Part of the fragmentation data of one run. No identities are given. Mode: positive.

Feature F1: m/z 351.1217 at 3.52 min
80.9849 (3), 119.0099 (15), 147.0094 (100), 148.0132 (11), 349.1424 (5), 351.1248 (3)

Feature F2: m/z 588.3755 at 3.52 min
86.0497 (13), 120.0415 (13), 183.1204 (13), 211.1195 (18), 217.1090 (70), 218.1129 (11), 229.1319 (37), 245.1077 (100), 246.1092 (14), 358.2014 (41), 585.2701 (13), 586.2446 (11), 586.2755 (14), 588.3723 (11)

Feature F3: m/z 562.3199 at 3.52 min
86.0493 (17), 110.0321 (13), 177.0256 (14), 207.0871 (75), 245.0929 (70), 267.1137 (14), 336.1373 (19), 358.1877 (30), 449.2332 (48), 450.2337 (16), 559.2272 (14), 560.2263 (27), 560.3078 (14), 562.3207 (100)

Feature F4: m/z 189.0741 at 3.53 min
118.0238 (29), 121.0373 (36), 133.0163 (31), 144.0465 (26), 145.0416 (37), 146.0246 (26), 147.0341 (51), 148.0403 (25), 159.0609 (25), 160.0435 (100), 161.0740 (23), 162.0583 (40), 172.0447 (29), 189.0748 (74)

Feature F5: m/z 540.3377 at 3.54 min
86.0492 (100), 120.0414 (7), 132.0645 (7), 155.0491 (8), 195.0606 (14), 199.1536 (9), 227.1524 (8), 245.1648 (25), 268.1464 (16), 296.1450 (26), 381.2403 (15), 409.2357 (13), 537.2513 (10), 538.2454 (18)

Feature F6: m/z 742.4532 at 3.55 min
155.0486 (64), 183.1204 (67), 211.1187 (84), 231.1483 (36), 284.1212 (25), 302.1332 (26), 324.2149 (38), 399.1924 (36), 441.3005 (100), 484.2874 (29), 512.2806 (32), 597.3719 (23), 625.3702 (30), 742.4502 (56)

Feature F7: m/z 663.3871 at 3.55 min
114.0868 (8), 163.0070 (4), 166.0922 (11), 183.1204 (6), 194.0899 (13), 228.1474 (7), 313.1759 (5), 341.1701 (4), 408.2188 (7), 568.3472 (5), 660.2830 (5), 661.2677 (6), 661.3394 (5), 663.3881 (100)

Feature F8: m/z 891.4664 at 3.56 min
86.0504 (13), 120.0413 (18), 199.0812 (17), 227.0792 (54), 372.1813 (27), 390.1586 (19), 407.1848 (66), 408.1686 (100), 409.1725 (21), 485.2719 (20), 888.4595 (14), 889.4004 (12), 889.4681 (13), 889.5488 (33)

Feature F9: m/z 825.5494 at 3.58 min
183.1209 (41), 211.1194 (68), 272.1411 (20), 310.1982 (57), 393.2426 (54), 411.2516 (68), 492.3143 (43), 510.3277 (38), 563.3542 (18), 581.3659 (76), 582.3663 (26), 694.4540 (32), 823.4042 (21), 825.5502 (100)

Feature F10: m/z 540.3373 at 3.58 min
86.0492 (100), 140.1071 (11), 195.0608 (12), 199.1549 (10), 207.0873 (29), 227.1532 (12), 245.1647 (27), 268.1484 (18), 296.1460 (29), 381.2394 (18), 409.2364 (14), 537.2119 (10), 538.1932 (17), 538.2305 (15)

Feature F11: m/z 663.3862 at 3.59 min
86.0477 (9), 114.0869 (9), 166.0919 (13), 194.0903 (17), 228.1480 (14), 329.1605 (14), 337.0934 (11), 408.2168 (10), 660.2898 (13), 660.3480 (13), 661.2469 (12), 661.2913 (13), 661.3532 (15), 663.3879 (100)

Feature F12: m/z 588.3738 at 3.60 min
70.0146 (24), 86.0502 (23), 120.0416 (28), 183.1199 (27), 211.1188 (36), 217.1092 (81), 229.1317 (51), 245.1077 (100), 358.1996 (43), 585.2565 (24), 586.2284 (36), 586.2714 (36), 586.3320 (18), 588.3718 (18)

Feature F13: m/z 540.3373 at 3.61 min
86.0494 (100), 87.0536 (7), 140.1082 (7), 155.0487 (9), 183.0473 (7), 195.0590 (7), 199.1534 (20), 207.0874 (16), 227.1536 (11), 245.1647 (42), 268.1464 (13), 296.1434 (25), 381.2417 (17), 409.2358 (10)

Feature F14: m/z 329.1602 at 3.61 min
123.0055 (13), 131.0477 (17), 137.0234 (34), 145.0652 (11), 147.0083 (10), 161.0277 (18), 200.0446 (11), 213.0648 (15), 249.1045 (13), 251.0844 (11), 253.1004 (10), 293.1381 (24), 327.1241 (12), 329.1602 (100)

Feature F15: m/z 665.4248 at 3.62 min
86.0492 (71), 116.0303 (17), 185.1373 (11), 199.1543 (10), 215.1146 (22), 310.1981 (26), 338.1949 (95), 339.1981 (17), 423.2888 (52), 424.2914 (16), 451.2860 (100), 452.2898 (27), 550.3589 (22), 663.3881 (13)

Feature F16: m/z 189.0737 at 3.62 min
107.0177 (64), 118.0235 (18), 131.0228 (23), 132.0325 (21), 144.0460 (22), 145.0399 (100), 146.0504 (56), 147.0339 (45), 147.0565 (25), 148.0435 (19), 159.0592 (26), 160.0433 (28), 174.0607 (17), 189.0744 (46)

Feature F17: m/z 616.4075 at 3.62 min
98.0522 (100), 215.1297 (43), 227.1310 (19), 245.1434 (70), 246.1467 (15), 271.1252 (31), 273.1414 (64), 274.1441 (12), 386.2356 (71), 387.2382 (14), 485.3085 (34), 613.2550 (10), 614.2794 (17), 616.4072 (58)

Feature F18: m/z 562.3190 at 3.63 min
86.0496 (9), 120.0412 (15), 195.0601 (9), 207.0870 (7), 226.0920 (13), 336.1374 (16), 449.2297 (39), 450.2346 (12), 451.2474 (7), 559.2424 (11), 559.2805 (11), 560.2164 (19), 560.2502 (19), 562.3217 (100)

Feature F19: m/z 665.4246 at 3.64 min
86.0492 (98), 116.0305 (18), 185.1363 (18), 199.1539 (16), 215.1143 (24), 310.1985 (26), 338.1946 (100), 339.1984 (18), 423.2892 (59), 424.2916 (17), 451.2864 (93), 452.2895 (29), 550.3593 (22), 663.3905 (23)

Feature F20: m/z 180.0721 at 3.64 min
109.0115 (10), 120.0050 (20), 124.0372 (8), 133.0148 (37), 134.0216 (14), 137.0365 (7), 138.0185 (9), 146.0249 (25), 147.0340 (100), 148.0369 (9), 160.0440 (7), 162.0589 (66), 163.0618 (7), 180.0739 (27)

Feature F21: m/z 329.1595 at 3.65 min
137.0231 (64), 151.0421 (23), 161.0277 (32), 190.0583 (21), 202.0581 (21), 213.0722 (21), 249.1049 (23), 282.0961 (25), 284.1105 (27), 310.0939 (32), 327.1180 (33), 327.1585 (33), 327.1971 (25), 329.1631 (100)

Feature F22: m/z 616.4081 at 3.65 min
86.0505 (25), 98.0518 (100), 163.0062 (23), 195.0618 (22), 215.1314 (44), 245.1437 (61), 271.1269 (27), 273.1401 (76), 386.2339 (71), 485.3107 (46), 613.2614 (29), 614.2424 (47), 614.3328 (22), 616.4073 (70)

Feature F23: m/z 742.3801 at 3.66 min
86.0492 (65), 120.0404 (25), 136.0388 (33), 211.1207 (26), 338.1954 (100), 359.1595 (99), 405.1680 (66), 409.2382 (32), 418.1902 (27), 518.2604 (53), 739.3445 (32), 739.3911 (32), 740.3112 (30), 740.3804 (35)

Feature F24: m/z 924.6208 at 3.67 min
197.1017 (18), 310.1977 (56), 393.2409 (19), 409.2726 (34), 492.3135 (34), 510.3257 (46), 581.3688 (20), 591.3855 (27), 609.3972 (32), 680.4377 (58), 681.4409 (24), 793.5247 (40), 794.5273 (16), 924.6217 (100)

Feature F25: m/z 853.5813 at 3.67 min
98.0517 (24), 211.1539 (29), 237.1373 (17), 239.1528 (28), 338.2316 (48), 421.2735 (17), 439.2850 (66), 440.2883 (19), 520.3464 (34), 538.3582 (62), 609.3984 (100), 610.4000 (40), 722.4848 (40), 853.5809 (74)

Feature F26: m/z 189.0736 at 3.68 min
95.0042 (28), 107.0179 (22), 108.0279 (15), 118.0240 (20), 131.0246 (29), 132.0313 (36), 144.0458 (23), 145.0404 (100), 146.0273 (27), 146.0492 (76), 147.0325 (29), 147.0565 (38), 148.0401 (19), 189.0734 (87)

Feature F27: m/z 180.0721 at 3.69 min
91.0084 (14), 105.0264 (20), 108.0024 (15), 109.0120 (17), 111.0139 (14), 118.0255 (17), 133.0148 (37), 134.0221 (18), 146.0259 (22), 147.0330 (100), 149.0490 (15), 162.0590 (46), 178.0916 (15), 180.0736 (35)

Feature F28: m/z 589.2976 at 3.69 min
86.0493 (4), 120.0411 (4), 168.0696 (4), 184.0672 (4), 195.0613 (4), 217.1075 (8), 245.1074 (10), 287.0927 (9), 358.2014 (4), 586.2626 (5), 586.3085 (5), 587.2529 (7), 587.3115 (5), 589.2979 (100)

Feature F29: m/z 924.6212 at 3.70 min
197.1017 (26), 310.1975 (69), 326.2300 (20), 393.2424 (20), 409.2710 (35), 492.3146 (37), 510.3256 (51), 581.3671 (21), 591.3864 (31), 609.3963 (37), 680.4383 (62), 681.4410 (23), 793.5240 (42), 924.6204 (100)

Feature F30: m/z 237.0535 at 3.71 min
98.9303 (6), 112.9817 (13), 116.9461 (7), 124.0376 (7), 126.9999 (25), 150.0448 (16), 155.0010 (100), 156.0054 (8), 162.0563 (6), 195.0409 (6), 206.0787 (7), 207.0380 (7), 235.0739 (7), 235.1211 (7)

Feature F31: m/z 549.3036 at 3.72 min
84.9807 (16), 85.0180 (23), 86.0498 (14), 103.0326 (13), 127.0000 (26), 184.0451 (16), 195.0600 (17), 211.1221 (17), 229.0860 (32), 239.1566 (14), 247.0962 (100), 285.1671 (51), 546.2234 (14), 547.2059 (15)

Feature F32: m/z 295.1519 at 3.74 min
117.0287 (9), 135.0425 (13), 145.0302 (100), 146.0294 (11), 160.0441 (13), 163.0444 (16), 198.0674 (8), 224.0801 (8), 226.0643 (11), 251.0730 (8), 252.0839 (20), 293.0861 (8), 293.1197 (15), 295.1543 (8)

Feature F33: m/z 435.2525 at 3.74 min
116.0291 (5), 151.0888 (31), 179.0877 (13), 195.0603 (4), 207.0867 (100), 208.0897 (14), 222.0862 (11), 229.1311 (6), 292.1850 (5), 335.1808 (31), 336.1829 (6), 433.1715 (5), 433.2086 (5), 435.2556 (6)

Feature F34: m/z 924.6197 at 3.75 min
310.1971 (42), 377.1723 (17), 393.2417 (14), 409.2711 (29), 439.3210 (14), 492.3140 (27), 510.3240 (32), 581.3661 (13), 591.3859 (23), 609.3973 (27), 680.4368 (49), 681.4423 (19), 793.5229 (27), 924.6215 (100)

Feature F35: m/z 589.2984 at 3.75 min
86.0493 (12), 120.0400 (12), 168.0712 (14), 196.0682 (12), 217.1097 (16), 226.0945 (24), 245.1055 (16), 287.0933 (10), 491.2791 (8), 586.2330 (10), 586.2888 (7), 587.2319 (10), 587.2715 (12), 589.2983 (100)

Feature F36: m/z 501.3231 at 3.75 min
86.0493 (65), 120.0412 (35), 156.1049 (28), 157.1006 (28), 158.0852 (100), 186.0847 (56), 188.0426 (28), 195.0597 (71), 211.1205 (43), 244.0773 (28), 257.1290 (45), 498.2030 (34), 498.2707 (28), 499.2153 (48)

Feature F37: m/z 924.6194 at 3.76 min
211.1181 (15), 310.1976 (37), 326.2298 (26), 377.1712 (28), 409.2718 (28), 439.3204 (20), 492.3137 (20), 510.3259 (35), 591.3888 (19), 609.3973 (27), 680.4361 (43), 681.4419 (14), 793.5230 (23), 924.6204 (100)

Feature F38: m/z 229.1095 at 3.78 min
80.9843 (20), 105.0270 (82), 125.0319 (100), 132.0432 (21), 146.0236 (22), 161.0390 (23), 172.0500 (25), 182.0679 (69), 186.0649 (32), 187.0655 (20), 188.0801 (21), 210.0663 (47), 211.0670 (34), 229.1088 (25)

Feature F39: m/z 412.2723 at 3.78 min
70.0137 (29), 80.9851 (13), 86.0510 (20), 95.9999 (20), 137.0230 (15), 154.0898 (100), 182.0876 (85), 245.0692 (12), 392.1369 (13), 410.1534 (30), 410.1866 (29), 410.2284 (22), 410.2592 (21), 412.2687 (16)

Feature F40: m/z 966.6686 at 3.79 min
114.0872 (100), 451.3237 (12), 552.3763 (12), 633.4300 (14), 651.4473 (19), 722.4848 (39), 723.4893 (14), 835.5768 (22), 836.5702 (15), 963.5002 (11), 964.4184 (12), 964.4713 (15), 964.5204 (15), 966.6660 (38)

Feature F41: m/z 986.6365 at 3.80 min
180.0736 (2), 293.1687 (3), 329.1923 (2), 392.2438 (2), 442.2856 (3), 493.2979 (3), 555.3735 (2), 663.4069 (3), 668.4576 (2), 983.4817 (2), 983.5319 (2), 984.4579 (2), 984.5045 (2), 986.6387 (100)

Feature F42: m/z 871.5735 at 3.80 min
213.1353 (28), 227.1524 (14), 320.1458 (49), 326.2299 (91), 327.2329 (17), 340.2469 (21), 411.3250 (14), 433.2387 (15), 439.3212 (100), 440.3242 (26), 524.4141 (13), 552.4103 (52), 553.4135 (20), 871.5700 (13)

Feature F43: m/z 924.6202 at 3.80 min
197.1018 (22), 310.1980 (51), 326.2303 (20), 409.2707 (25), 439.3219 (19), 492.3144 (29), 510.3250 (30), 591.3800 (18), 680.4344 (45), 793.5254 (24), 921.4922 (23), 922.0177 (23), 922.4608 (28), 924.6179 (100)

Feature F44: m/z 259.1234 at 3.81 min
98.9318 (39), 135.0533 (27), 149.0735 (80), 163.0916 (78), 190.0568 (25), 200.0792 (26), 214.0581 (37), 229.0747 (84), 241.0736 (36), 243.0908 (69), 244.0959 (46), 257.0760 (36), 257.1073 (32), 259.1247 (100)

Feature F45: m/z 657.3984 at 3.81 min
70.0143 (19), 86.0499 (31), 183.1205 (72), 195.0606 (34), 211.1187 (42), 217.1092 (20), 228.1469 (100), 245.1071 (34), 281.1318 (22), 283.1467 (53), 286.1737 (22), 654.2972 (28), 655.2880 (33), 655.3323 (28)

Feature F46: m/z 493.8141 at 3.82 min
86.0493 (100), 120.0415 (27), 128.1047 (70), 132.0643 (57), 152.0747 (29), 157.1009 (28), 180.0724 (64), 195.0614 (48), 233.1053 (51), 245.1635 (40), 293.1687 (28), 491.2104 (62), 491.2767 (47), 492.1979 (88)

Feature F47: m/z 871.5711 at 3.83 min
213.1345 (35), 227.1517 (18), 320.1462 (59), 326.2300 (100), 327.2325 (18), 340.2476 (18), 411.3258 (16), 433.2387 (14), 439.3210 (93), 440.3239 (27), 453.3386 (13), 524.4150 (12), 552.4102 (48), 553.4127 (15)

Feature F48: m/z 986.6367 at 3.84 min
136.0382 (2), 301.1943 (2), 320.1465 (3), 329.1924 (3), 392.2474 (3), 442.2845 (8), 555.3712 (10), 556.3803 (3), 668.4604 (8), 669.4606 (2), 983.3964 (2), 983.5291 (4), 984.5140 (4), 986.6377 (100)

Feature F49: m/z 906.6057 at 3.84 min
211.1191 (33), 310.1982 (80), 390.2304 (36), 393.2404 (69), 409.2728 (36), 491.2816 (37), 492.3135 (96), 493.3173 (34), 572.3448 (35), 591.3831 (62), 661.3936 (62), 662.4192 (38), 775.5125 (27), 906.6069 (100)

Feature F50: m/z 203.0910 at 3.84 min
79.9996 (15), 121.0367 (87), 130.0300 (17), 135.0544 (21), 145.0417 (50), 146.0479 (38), 147.0333 (17), 159.0586 (100), 160.0443 (19), 160.0668 (37), 161.0758 (40), 174.0614 (20), 201.0746 (17), 203.0922 (99)

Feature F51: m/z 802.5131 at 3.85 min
86.0505 (5), 120.0425 (7), 136.0383 (6), 183.1197 (7), 229.1310 (6), 263.1562 (16), 291.1517 (6), 519.3575 (7), 630.4214 (8), 799.3500 (9), 799.3962 (9), 799.4583 (7), 800.3677 (12), 802.5137 (100)

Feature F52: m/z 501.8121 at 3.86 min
80.9845 (14), 86.0489 (100), 120.0409 (17), 132.0647 (44), 152.0734 (26), 157.1001 (21), 180.0727 (18), 245.1647 (38), 390.2310 (18), 487.2874 (14), 499.2671 (17), 500.1955 (27), 500.2374 (22), 500.2675 (19)

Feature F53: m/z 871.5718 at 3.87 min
213.1344 (37), 227.1520 (19), 320.1454 (54), 326.2305 (97), 327.2327 (21), 340.2456 (21), 411.3242 (17), 433.2360 (17), 439.3217 (100), 440.3255 (26), 453.3350 (14), 552.4092 (50), 553.4125 (16), 871.5661 (17)

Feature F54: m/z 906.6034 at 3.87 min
291.1526 (18), 292.1863 (24), 310.1971 (34), 390.2292 (20), 393.2401 (35), 409.2736 (20), 491.2819 (24), 492.3131 (45), 572.3408 (18), 590.3558 (21), 591.3862 (30), 661.3940 (28), 662.4231 (21), 906.6081 (100)

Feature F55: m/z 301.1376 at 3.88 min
105.0284 (9), 111.0507 (7), 137.0308 (8), 138.0428 (12), 146.0614 (7), 152.0606 (8), 153.0686 (100), 154.0714 (9), 229.1448 (9), 235.0370 (7), 254.0985 (10), 256.1121 (7), 257.1445 (8), 301.1413 (17)

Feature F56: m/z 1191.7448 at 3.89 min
310.1983 (17), 409.2733 (15), 510.3263 (23), 581.3658 (13), 591.3878 (17), 609.3970 (29), 680.4348 (47), 681.4385 (19), 694.4536 (15), 793.5237 (37), 794.5251 (16), 906.6129 (23), 907.6133 (12), 1191.7461 (100)

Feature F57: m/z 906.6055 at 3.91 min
211.1192 (20), 292.1854 (44), 310.1960 (22), 390.2305 (20), 393.2406 (20), 491.2822 (22), 492.3123 (40), 493.3218 (21), 591.3804 (25), 592.3989 (26), 661.3937 (35), 662.4163 (22), 663.4421 (20), 906.6099 (100)

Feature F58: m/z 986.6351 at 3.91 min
180.0715 (4), 188.1030 (3), 229.1308 (3), 293.1695 (2), 329.1940 (3), 442.2861 (3), 493.2983 (3), 555.3729 (4), 668.4615 (4), 983.4169 (3), 983.5172 (6), 984.4064 (3), 984.5076 (6), 986.6365 (100)

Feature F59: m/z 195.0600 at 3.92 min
83.0124 (5), 108.9972 (3), 110.0296 (23), 123.0038 (12), 138.0299 (100), 139.0322 (7), 195.0603 (34)

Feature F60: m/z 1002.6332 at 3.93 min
293.1668 (1), 390.2334 (1), 489.3002 (2), 572.3404 (2), 590.3563 (2), 592.3668 (1), 671.4149 (2), 689.4247 (2), 760.4663 (4), 761.4666 (2), 873.5518 (2), 1000.5315 (1), 1000.6244 (1), 1002.6327 (100)

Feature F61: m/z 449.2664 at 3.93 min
120.0396 (9), 137.0235 (6), 146.0261 (7), 163.0089 (8), 188.0427 (11), 195.0593 (15), 207.0877 (8), 221.1044 (15), 241.0728 (8), 259.0881 (9), 446.1952 (9), 447.1786 (13), 447.2127 (12), 449.2666 (100)

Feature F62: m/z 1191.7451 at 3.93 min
310.1971 (18), 492.3136 (18), 510.3265 (24), 591.3817 (15), 609.3972 (19), 680.4347 (34), 681.4343 (16), 682.4346 (11), 793.5231 (34), 794.5248 (15), 906.6091 (20), 907.6193 (13), 1189.6077 (15), 1191.7458 (100)

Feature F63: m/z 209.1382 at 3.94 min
105.0276 (9), 110.0038 (11), 111.0140 (85), 111.0509 (15), 124.0250 (36), 129.0321 (9), 137.0325 (13), 139.0504 (100), 140.0529 (11), 151.0541 (17), 153.0688 (37), 161.0711 (9), 180.0961 (15), 209.1386 (35)

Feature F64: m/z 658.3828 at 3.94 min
70.0141 (22), 86.0494 (26), 120.0398 (19), 136.0386 (18), 183.1198 (39), 195.0584 (21), 211.1202 (27), 228.1481 (34), 229.1321 (100), 281.1314 (27), 283.1479 (37), 655.3124 (22), 655.3760 (16), 656.2932 (36)

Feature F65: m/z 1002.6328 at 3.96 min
390.2297 (3), 489.3010 (4), 490.3059 (2), 572.3397 (2), 590.3564 (3), 671.4175 (4), 672.4188 (1), 689.4222 (3), 690.4307 (1), 760.4640 (7), 761.4690 (3), 873.5514 (3), 1000.5192 (1), 1002.6339 (100)

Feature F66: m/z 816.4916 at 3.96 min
86.0492 (13), 136.0392 (99), 185.0997 (10), 235.0858 (11), 245.1654 (11), 338.1946 (48), 348.1798 (11), 473.2705 (34), 474.2752 (9), 501.2673 (100), 502.2700 (28), 572.3074 (95), 573.3102 (33), 685.3950 (18)

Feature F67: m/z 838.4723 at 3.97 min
86.0487 (1), 136.0380 (2), 421.2749 (1), 501.2660 (2), 502.2703 (1), 572.3075 (1), 612.2980 (1), 679.3849 (1), 725.3886 (10), 726.3916 (4), 727.3965 (1), 835.4146 (2), 836.4215 (1), 838.4756 (100)

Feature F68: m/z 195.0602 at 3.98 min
83.0125 (5), 108.9978 (3), 110.0297 (23), 123.0035 (11), 138.0301 (100), 139.0322 (6), 195.0605 (28)

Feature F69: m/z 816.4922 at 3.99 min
86.0492 (14), 136.0391 (100), 185.1000 (11), 235.0858 (12), 245.1650 (13), 338.1942 (53), 339.1981 (11), 348.1795 (12), 473.2709 (34), 501.2669 (97), 502.2703 (29), 572.3066 (85), 573.3099 (30), 685.3943 (15)

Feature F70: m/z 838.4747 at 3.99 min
86.0491 (1), 136.0404 (1), 421.2715 (1), 473.2675 (1), 501.2706 (1), 679.3839 (2), 725.3879 (10), 726.3925 (4), 727.3925 (1), 835.4164 (2), 835.5233 (1), 836.3447 (1), 836.4108 (2), 838.4742 (100)

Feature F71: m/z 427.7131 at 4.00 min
80.9856 (27), 86.0494 (100), 120.0421 (22), 195.0593 (43), 348.1662 (43), 348.6624 (34), 371.1685 (76), 371.6689 (40), 380.1747 (22), 425.1866 (47), 425.2367 (27), 426.1419 (39), 426.1872 (56), 427.7160 (91)

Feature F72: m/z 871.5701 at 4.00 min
86.0486 (34), 213.1348 (58), 320.1462 (72), 326.2288 (92), 338.1960 (34), 421.2361 (35), 433.2362 (27), 439.3226 (100), 440.3207 (31), 520.3088 (42), 552.4117 (71), 609.3621 (64), 869.4556 (27), 871.5571 (32)

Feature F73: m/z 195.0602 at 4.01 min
83.0124 (5), 110.0296 (24), 123.0037 (14), 138.0300 (100), 139.0332 (6), 195.0604 (31)

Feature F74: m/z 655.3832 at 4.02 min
70.0142 (19), 156.0694 (5), 183.1204 (69), 184.1236 (7), 211.1193 (29), 228.1477 (88), 229.1501 (12), 253.1341 (5), 281.1320 (100), 282.1362 (16), 428.2110 (27), 429.2163 (6), 525.2690 (8), 652.3674 (6)

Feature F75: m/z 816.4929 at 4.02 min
86.0489 (17), 136.0393 (100), 235.0863 (12), 245.1646 (11), 310.1974 (9), 338.1947 (56), 348.1816 (9), 473.2702 (33), 474.2760 (9), 501.2664 (91), 502.2687 (26), 572.3076 (71), 573.3118 (25), 685.3954 (13)

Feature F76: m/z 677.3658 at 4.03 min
86.0488 (2), 120.0415 (2), 183.1204 (2), 207.0875 (2), 245.1045 (1), 422.1975 (3), 494.2706 (14), 495.2733 (3), 632.3378 (2), 674.2859 (2), 675.2612 (1), 675.3018 (1), 675.3580 (3), 677.3661 (100)

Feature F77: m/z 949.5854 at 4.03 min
86.0497 (1), 263.1554 (5), 291.1525 (3), 309.2021 (2), 320.1440 (2), 422.2920 (1), 517.3385 (1), 521.2904 (1), 602.4232 (2), 630.4236 (6), 631.4254 (2), 802.5164 (2), 947.5652 (3), 949.5844 (100)

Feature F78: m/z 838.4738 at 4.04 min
86.0493 (4), 120.0405 (4), 136.0381 (3), 183.1207 (3), 211.1191 (3), 521.2919 (8), 725.3929 (11), 726.3891 (3), 835.3344 (4), 835.4144 (14), 835.5153 (6), 836.3226 (3), 836.4215 (10), 838.4762 (100)

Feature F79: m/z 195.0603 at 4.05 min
83.0125 (5), 110.0293 (22), 123.0041 (13), 138.0302 (100), 139.0332 (7), 195.0603 (30)

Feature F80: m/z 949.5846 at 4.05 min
263.1560 (6), 291.1531 (2), 309.2016 (2), 320.1451 (3), 422.2935 (2), 517.3331 (2), 521.2920 (4), 602.4297 (2), 630.4243 (7), 631.4249 (3), 802.5200 (2), 947.5063 (2), 947.5635 (3), 949.5846 (100)

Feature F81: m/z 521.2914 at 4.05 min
86.0498 (6), 180.0728 (4), 195.0605 (12), 207.0865 (7), 208.0718 (4), 225.0976 (4), 295.1102 (37), 296.1118 (5), 362.1921 (6), 408.2028 (89), 409.2068 (17), 519.2436 (5), 519.3124 (4), 521.2913 (100)

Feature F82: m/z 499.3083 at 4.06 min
86.0495 (100), 120.0407 (20), 132.0642 (11), 137.0227 (11), 142.1243 (36), 156.0704 (18), 157.1000 (20), 180.0728 (13), 195.0606 (36), 227.1172 (11), 245.1668 (27), 255.1122 (19), 496.2008 (15), 497.2119 (21)

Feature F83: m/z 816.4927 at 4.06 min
86.0485 (16), 136.0394 (100), 185.1010 (12), 245.1677 (12), 338.1947 (56), 339.1970 (15), 348.1784 (13), 473.2701 (36), 474.2755 (12), 501.2676 (82), 502.2689 (25), 572.3087 (73), 573.3098 (32), 685.3932 (13)

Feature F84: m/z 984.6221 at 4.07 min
86.0493 (3), 390.2305 (3), 393.2418 (3), 489.3036 (4), 570.3294 (5), 572.3452 (8), 573.3432 (4), 669.4084 (3), 671.4130 (4), 742.4513 (3), 982.4592 (2), 982.5533 (2), 982.6114 (3), 984.6234 (100)

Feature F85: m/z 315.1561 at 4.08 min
103.0109 (4), 105.0271 (9), 131.0490 (3), 137.0328 (5), 138.0421 (25), 143.0506 (4), 145.0664 (5), 151.0527 (7), 152.0608 (4), 166.0795 (5), 167.0868 (100), 168.0897 (10), 271.1616 (11), 315.1573 (11)

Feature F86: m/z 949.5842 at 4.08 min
338.1937 (14), 406.2614 (7), 437.2690 (17), 519.3497 (10), 520.3096 (12), 538.3188 (11), 619.3821 (21), 620.3859 (5), 630.4245 (7), 637.3922 (7), 708.4329 (18), 709.4415 (5), 947.5740 (5), 949.5850 (100)

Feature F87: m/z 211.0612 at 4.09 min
115.0134 (6), 124.0229 (7), 139.0511 (18), 140.0136 (8), 166.0335 (7), 167.0283 (18), 168.0369 (10), 169.0447 (100), 170.0480 (10), 185.0417 (10), 193.0486 (79), 194.0526 (9), 209.1394 (6), 211.0620 (77)

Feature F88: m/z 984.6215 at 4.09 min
267.1878 (3), 390.2299 (6), 393.2420 (4), 442.2847 (3), 489.3014 (6), 570.3253 (5), 572.3458 (17), 573.3456 (5), 671.4130 (11), 672.4146 (3), 742.4555 (6), 855.5333 (3), 981.5062 (3), 984.6215 (100)

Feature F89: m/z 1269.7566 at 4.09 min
390.2283 (3), 489.2993 (4), 590.3560 (4), 671.4141 (4), 689.4219 (4), 690.4315 (3), 760.4601 (7), 761.4645 (3), 873.5494 (5), 874.5495 (3), 1266.6331 (3), 1266.7065 (3), 1267.6577 (3), 1269.7618 (100)

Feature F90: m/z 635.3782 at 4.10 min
86.0496 (100), 195.0610 (24), 199.1534 (23), 282.1651 (91), 353.2065 (23), 399.2132 (62), 512.3040 (33), 588.3381 (21), 632.2507 (29), 632.3104 (35), 633.2351 (27), 633.2729 (39), 633.3141 (33), 633.3577 (28)

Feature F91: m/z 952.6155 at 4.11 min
225.1001 (9), 338.1945 (20), 406.2618 (11), 437.2690 (16), 519.3508 (17), 520.3098 (18), 538.3217 (12), 619.3821 (23), 620.3862 (8), 632.4398 (9), 708.4328 (19), 709.4365 (8), 949.5853 (100), 950.5873 (64)

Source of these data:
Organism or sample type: Pseudomonas fluorescens
Mass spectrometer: impact HD
Extract: 50% methanol in water
Time: day 4
Material: ground coffee culture extract
Dataset: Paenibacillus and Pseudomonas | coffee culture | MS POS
